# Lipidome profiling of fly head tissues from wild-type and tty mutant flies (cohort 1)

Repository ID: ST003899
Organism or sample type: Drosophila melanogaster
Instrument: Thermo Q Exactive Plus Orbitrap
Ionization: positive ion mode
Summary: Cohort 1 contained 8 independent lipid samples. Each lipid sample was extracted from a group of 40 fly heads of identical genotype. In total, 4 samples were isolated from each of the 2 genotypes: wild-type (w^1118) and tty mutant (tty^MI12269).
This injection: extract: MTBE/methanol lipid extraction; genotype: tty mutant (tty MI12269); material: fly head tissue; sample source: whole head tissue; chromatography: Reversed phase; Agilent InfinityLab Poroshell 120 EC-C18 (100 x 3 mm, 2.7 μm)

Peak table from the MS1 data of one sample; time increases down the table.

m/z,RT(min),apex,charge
456.864,8.11,1.5e5,1
345.161,8.11,1.1e5,-
617.269,8.11,7.7e4,-
407.288,8.12,2.0e5,1
479.940,8.12,6.3e4,-
332.331,8.13,3.1e5,1
328.215,8.13,1.9e5,-
435.885,8.13,9.9e4,-
312.261,8.13,7.3e4,-
354.206,8.14,1.2e5,1
678.442,8.14,5.1e5,1
337.180,8.15,1.4e5,1
330.157,8.16,1.7e5,-
680.425,8.16,9.0e4,-
319.169,8.16,7.4e4,-
304.248,8.16,5.8e4,-
366.139,8.17,3.2e5,-
311.258,8.17,3.0e5,-
432.265,8.17,6.6e4,-
416.258,8.17,6.3e4,1
512.416,8.18,1.9e5,-
318.300,8.18,1.0e5,1
407.789,8.18,9.8e4,-
600.468,8.18,6.2e4,1
329.153,8.19,6.8e5,-
634.416,8.19,6.7e5,1
571.288,8.19,3.3e5,-
381.110,8.19,1.3e5,1
556.442,8.19,1.1e5,-
374.196,8.19,9.7e4,-
385.274,8.19,9.0e4,-
520.267,8.20,4.8e5,-
329.316,8.20,4.8e5,1
416.243,8.20,2.4e5,1
592.372,8.20,1.4e5,1
593.270,8.20,1.2e5,1
377.197,8.20,1.1e5,1
371.198,8.20,9.2e4,1
572.291,8.21,1.0e5,-
350.173,8.22,4.3e5,1
468.389,8.22,3.0e5,1
372.241,8.22,1.7e5,1
337.314,8.22,8.6e4,-
513.419,8.22,5.9e4,-
319.284,8.23,2.1e5,1
460.294,8.24,6.5e5,1
416.267,8.24,5.4e5,1
424.363,8.24,2.8e5,1
553.277,8.24,2.4e5,1
548.346,8.24,2.2e5,1
330.210,8.24,2.1e5,1
421.223,8.24,1.5e5,1
335.165,8.24,1.4e5,-
636.399,8.24,1.2e5,1
368.316,8.24,7.7e4,1
936.567,8.24,6.0e4,1
429.318,8.24,5.8e4,-
504.320,8.25,4.8e5,1
336.311,8.25,4.4e5,-
380.337,8.25,3.2e5,1
355.215,8.25,1.8e5,-
521.270,8.25,1.2e5,-
496.267,8.25,1.1e5,-
363.310,8.25,1.1e5,1
465.249,8.25,1.0e5,-
572.437,8.25,7.9e4,-
542.249,8.25,6.6e4,1
357.147,8.26,1.2e5,1
443.205,8.27,8.2e4,-
366.275,8.28,1.5e5,-
546.364,8.29,5.6e5,1
301.177,8.31,1.8e5,-
528.411,8.31,9.0e4,1
892.541,8.32,7.9e4,-
332.316,8.32,7.3e4,-
317.151,8.32,6.1e4,1
502.337,8.33,4.3e5,-
423.330,8.33,8.9e4,-
422.326,8.35,3.3e5,-
338.277,8.35,1.6e5,-
378.357,8.35,1.2e5,-
484.384,8.36,1.5e5,1
503.341,8.36,1.2e5,-
315.195,8.36,1.0e5,-
339.172,8.36,7.7e4,-
313.234,8.37,1.5e5,-
309.283,8.38,1.9e5,-
622.443,8.39,2.0e5,-
483.271,8.40,1.1e5,1
465.261,8.40,8.9e4,-
533.206,8.40,7.7e4,-
343.168,8.40,6.5e4,-
458.311,8.40,2.9e5,-
301.141,8.40,1.8e5,1
302.269,8.40,1.7e5,-
463.266,8.40,8.5e4,-
507.293,8.40,7.5e4,-
511.224,8.41,3.6e5,-
366.263,8.41,1.2e5,1
416.337,8.41,1.1e5,-
395.183,8.41,5.8e4,-
641.267,8.42,8.7e4,-
440.268,8.42,8.4e4,-
440.358,8.43,2.1e5,1
725.350,8.43,2.0e5,-
313.143,8.43,1.2e5,-
620.289,8.43,1.2e5,-
459.315,8.43,1.1e5,-
528.251,8.43,9.7e4,-
408.249,8.43,7.2e4,-
412.342,8.43,5.9e4,-
326.378,8.44,1.6e5,-
380.279,8.44,6.8e4,-
420.307,8.44,6.0e4,-
330.264,8.44,5.9e4,-
544.359,8.45,1.0e5,-
474.281,8.46,5.4e5,1
325.274,8.46,9.9e4,-
565.911,8.46,9.4e4,-
713.444,8.46,7.6e4,-
399.329,8.46,6.6e5,1
313.237,8.46,1.8e5,-
848.515,8.46,1.1e5,-
348.274,8.46,1.0e5,-
765.400,8.47,1.7e5,-
614.330,8.47,1.5e5,-
401.183,8.47,8.4e4,-
414.284,8.48,1.8e5,-
325.158,8.48,1.4e5,-
472.340,8.48,1.2e5,-
324.217,8.48,9.2e4,-
804.488,8.48,8.6e4,-
332.251,8.48,6.4e4,-
759.392,8.49,6.8e5,1
533.388,8.49,6.6e5,-
385.210,8.49,5.0e5,1
396.331,8.49,2.7e5,-
419.275,8.49,2.6e5,-
328.248,8.49,1.4e5,-
421.232,8.49,1.1e5,-
760.462,8.49,9.8e4,-
629.423,8.49,8.9e4,-
305.159,8.50,6.2e5,-
459.190,8.50,2.1e5,-
471.271,8.50,1.0e5,-
766.403,8.50,9.6e4,-
401.176,8.51,2.7e5,-
474.306,8.51,2.2e5,-
490.373,8.51,6.3e4,-
619.285,8.52,3.1e5,-
598.306,8.52,2.8e5,1
644.494,8.52,1.4e5,-
361.007,8.52,1.3e5,-
378.482,8.52,1.2e5,-
306.264,8.52,6.8e4,-
579.293,8.53,5.2e5,1
331.248,8.53,2.8e5,-
361.440,8.53,2.7e5,1
330.336,8.53,1.5e5,-
465.351,8.53,1.1e5,-
339.158,8.53,5.4e5,-
746.427,8.53,3.9e5,-
371.327,8.53,1.5e5,-
451.335,8.53,1.4e5,-
401.256,8.53,1.4e5,-
781.447,8.53,1.4e5,-
460.326,8.53,1.3e5,-
661.355,8.53,1.2e5,-
345.228,8.53,1.2e5,-
306.163,8.53,1.0e5,-
476.358,8.53,9.9e4,-
330.209,8.54,7.4e4,-
600.468,8.55,2.6e5,-
313.237,8.55,2.3e5,-
386.211,8.55,1.1e5,-
317.175,8.55,1.1e5,-
361.150,8.55,1.0e5,-
633.344,8.55,9.9e4,-
361.296,8.55,9.5e4,-
490.364,8.55,8.4e4,-
393.267,8.56,2.4e5,-
544.264,8.56,1.8e5,-
655.326,8.56,1.6e5,-
687.330,8.56,6.0e4,-
313.237,8.57,1.9e5,-
389.111,8.57,1.5e5,-
650.370,8.57,1.4e5,-
534.391,8.57,1.1e5,-
350.184,8.57,1.1e5,-
493.213,8.57,1.0e5,-
393.161,8.57,8.4e4,-
419.315,8.57,7.2e4,-
640.460,8.57,6.6e4,-
352.306,8.58,5.0e5,-
361.002,8.58,1.7e5,-
405.186,8.58,1.7e5,-
392.290,8.58,1.6e5,-
340.161,8.58,8.9e4,-
512.228,8.58,8.1e4,-
510.291,8.58,6.8e4,-
438.261,8.58,6.5e4,-
489.361,8.59,3.9e5,-
335.279,8.59,3.3e5,-
349.181,8.59,2.1e5,-
465.207,8.59,2.1e5,-
475.284,8.59,9.8e4,-
445.918,8.59,7.5e4,-
421.298,8.59,2.4e5,-
386.326,8.59,2.1e5,-
445.335,8.59,2.0e5,-
315.195,8.59,8.0e4,-
557.445,8.60,1.8e5,-
601.471,8.60,9.1e4,-
726.354,8.60,7.9e4,-
469.403,8.61,1.2e5,-
344.225,8.62,4.1e5,-
355.131,8.62,1.3e5,-
335.258,8.62,9.9e4,-
491.277,8.62,6.8e4,-
332.316,8.63,8.4e4,-
446.311,8.63,6.9e4,-
709.492,8.63,6.9e4,-
366.321,8.63,6.6e4,-
556.442,8.64,4.1e5,-
353.309,8.64,1.3e5,-
387.330,8.64,7.1e4,-
665.349,8.65,6.4e4,-
656.311,8.65,6.3e4,-
483.419,8.65,2.3e5,1
314.162,8.65,9.4e4,-
509.287,8.66,1.3e5,-
497.434,8.66,1.2e5,-
371.162,8.67,1.1e5,-
574.307,8.67,6.8e4,-
313.158,8.68,2.6e5,-
341.352,8.68,9.4e4,-
481.277,8.68,7.4e4,-
518.324,8.69,2.7e5,-
498.259,8.69,2.5e5,1
311.179,8.69,2.4e5,-
345.185,8.69,1.6e5,-
332.172,8.69,1.5e5,-
366.300,8.69,1.3e5,1
336.274,8.69,1.2e5,-
359.207,8.69,1.0e5,-
449.247,8.69,6.3e4,-
312.182,8.70,8.4e4,-
354.155,8.70,6.9e4,-
376.233,8.71,9.4e4,-
376.227,8.71,8.3e4,-
442.353,8.71,6.7e4,1
331.169,8.72,5.9e5,-
448.243,8.72,1.9e5,-
512.416,8.72,4.2e5,1
400.305,8.72,3.6e5,-
346.216,8.72,3.5e5,-
369.182,8.72,3.1e5,1
555.293,8.72,2.7e5,-
327.337,8.72,1.6e5,-
519.328,8.72,8.8e4,-
392.258,8.72,6.1e4,-
383.279,8.72,5.9e4,-
353.151,8.73,2.3e5,-
426.348,8.73,1.9e5,-
402.358,8.73,1.2e5,-
347.220,8.75,9.8e4,-
401.309,8.76,7.9e4,-
573.303,8.77,2.2e5,-
670.327,8.77,1.5e5,-
595.285,8.77,8.2e4,-
556.296,8.77,7.8e4,-
378.357,8.77,6.6e4,-
371.212,8.78,2.1e5,-
337.105,8.78,8.3e4,-
446.324,8.78,7.7e4,-
311.258,8.78,2.2e5,-
316.284,8.78,1.1e5,-
339.289,8.79,3.8e5,-
650.137,8.79,3.0e5,-
652.134,8.79,9.3e4,-
373.350,8.79,6.9e4,-
468.389,8.80,3.4e5,1
504.272,8.80,6.8e4,1
498.282,8.81,1.9e5,1
372.347,8.82,3.0e5,-
356.247,8.82,2.5e5,1
394.329,8.84,9.1e4,-
344.316,8.84,7.4e4,-
307.227,8.84,7.4e4,-
418.295,8.84,6.7e4,-
412.342,8.85,1.7e5,-
341.154,8.85,1.5e5,1
651.141,8.85,1.1e5,-
322.243,8.85,8.6e4,-
548.379,8.85,5.8e5,1
516.306,8.85,4.2e5,-
317.208,8.85,7.8e4,-
352.321,8.85,6.7e4,-
396.403,8.86,6.9e4,-
321.240,8.87,4.1e5,-
340.292,8.87,1.0e5,-
485.287,8.88,3.0e5,1
424.362,8.88,2.4e5,-
356.279,8.88,1.9e5,-
313.256,8.88,1.1e5,-
517.309,8.88,1.0e5,-
620.404,8.88,1.0e5,1
553.335,8.88,8.1e4,-
584.473,8.88,7.0e4,-
392.313,8.88,6.8e4,-
699.183,8.89,6.5e4,-
664.430,8.90,1.1e5,1
569.301,8.90,6.2e4,-
340.284,8.90,6.0e4,-
312.253,8.91,5.6e5,-
582.312,8.91,2.3e5,1
400.273,8.91,2.1e5,-
683.209,8.91,1.6e5,1
540.447,8.91,1.1e5,-
680.260,8.91,8.6e4,-
418.306,8.91,7.7e4,-
356.352,8.91,7.6e4,-
676.382,8.91,7.3e4,-
720.489,8.91,6.1e4,-
444.299,8.91,3.7e5,1
395.400,8.91,3.2e5,-
621.301,8.91,2.6e5,-
467.277,8.91,1.9e5,-
370.331,8.91,1.7e5,-
363.196,8.91,1.2e5,-
375.238,8.91,1.1e5,-
417.336,8.91,1.1e5,-
546.400,8.91,1.0e5,-
590.426,8.91,9.1e4,-
449.266,8.91,7.5e4,-
533.354,8.91,7.2e4,-
309.278,8.91,5.9e4,-
497.244,8.91,5.8e4,-
678.254,8.92,5.3e5,-
303.289,8.92,2.4e5,-
358.241,8.92,2.0e5,-
496.421,8.92,1.9e5,1
507.269,8.92,8.9e4,-
576.377,8.93,1.6e5,-
676.426,8.93,1.1e5,-
490.233,8.93,9.9e4,-
425.366,8.93,9.1e4,-
708.456,8.93,7.2e4,-
324.289,8.93,6.7e4,-
767.361,8.93,6.3e4,-
786.432,8.94,4.9e5,1
525.302,8.94,3.5e5,-
489.328,8.94,1.1e5,-
903.546,8.94,1.0e5,-
518.369,8.94,8.7e4,-
518.347,8.94,8.7e4,-
330.300,8.94,6.4e4,-
312.261,8.94,6.3e4,-
531.353,8.94,5.9e4,-
331.166,8.95,3.9e5,-
532.351,8.95,2.9e5,-
679.257,8.95,2.5e5,-
344.215,8.95,1.4e5,-
402.979,8.95,1.3e5,-
516.316,8.95,9.0e4,-
476.264,8.95,8.0e4,-
581.308,8.96,6.9e5,-
421.262,8.96,5.3e5,-
823.488,8.96,2.5e5,-
496.241,8.96,2.3e5,-
383.246,8.96,1.7e5,-
329.211,8.96,1.4e5,-
305.159,8.96,1.3e5,-
502.337,8.96,1.2e5,-
403.320,8.96,1.1e5,-
449.254,8.96,1.0e5,-
501.200,8.96,6.2e4,-
442.192,8.97,5.6e5,-
331.164,8.97,3.3e5,-
435.278,8.97,2.6e5,-
844.416,8.97,1.1e5,-
526.304,8.97,1.1e5,-
369.125,8.97,9.8e4,-
569.302,8.97,7.6e4,-
380.337,8.98,1.0e5,-
780.474,8.98,8.7e4,-
822.484,8.99,5.5e5,-
427.220,8.99,4.2e5,-
488.325,8.99,3.7e5,-
403.490,8.99,2.6e5,-
364.342,8.99,2.3e5,-
843.413,8.99,2.0e5,-
389.217,8.99,1.7e5,-
600.468,8.99,1.5e5,-
347.315,8.99,1.4e5,-
402.971,8.99,1.1e5,-
443.194,8.99,1.1e5,-
350.290,8.99,8.0e4,-
422.265,8.99,6.2e4,-
533.285,8.99,5.8e4,-
